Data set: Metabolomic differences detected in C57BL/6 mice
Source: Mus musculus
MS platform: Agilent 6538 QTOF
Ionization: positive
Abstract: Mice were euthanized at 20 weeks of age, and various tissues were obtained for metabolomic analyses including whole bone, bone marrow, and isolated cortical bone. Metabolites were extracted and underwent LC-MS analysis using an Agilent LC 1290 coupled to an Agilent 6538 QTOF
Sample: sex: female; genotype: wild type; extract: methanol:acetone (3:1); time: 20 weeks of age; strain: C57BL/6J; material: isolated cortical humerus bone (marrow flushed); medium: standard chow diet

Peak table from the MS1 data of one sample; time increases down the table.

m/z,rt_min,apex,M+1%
237.869,7.97,1.1e3,-
236.851,7.99,2.7e3,-
350.887,7.99,1.3e3,-
215.915,7.99,1.2e3,-
248.893,8.01,3.1e3,-
149.935,8.01,2.7e3,-
197.891,8.01,2.3e3,-
278.886,8.01,1.3e3,-
241.125,8.01,1.2e3,-
392.875,8.01,1.1e3,-
201.883,8.04,3.6e3,-
174.874,8.04,3.5e3,-
172.856,8.04,1.5e3,-
208.981,8.04,1.3e3,-
298.875,8.04,1.2e3,-
130.998,8.06,1.8e3,-
338.919,8.06,1.4e3,-
280.020,8.06,1.1e3,-
498.596,8.08,3.7e3,-
285.276,8.08,1.3e3,-
186.898,8.08,1.3e3,-
158.066,8.08,1.1e3,-
197.886,8.11,2.2e3,-
164.139,8.11,1.3e3,-
120.968,8.13,6.1e3,-
192.859,8.13,1.4e3,-
402.829,8.13,1.1e3,-
172.861,8.15,2.0e3,-
139.984,8.15,1.4e3,-
154.899,8.15,1.2e3,-
166.128,8.17,3.2e3,-
305.154,8.17,2.1e3,-
151.121,8.17,1.3e3,-
331.204,8.17,1.2e3,-
246.857,8.20,2.8e3,-
104.951,8.20,1.8e3,-
107.070,8.20,1.7e3,-
308.841,8.20,1.6e3,-
132.063,8.20,1.4e3,-
176.141,8.20,1.1e3,-
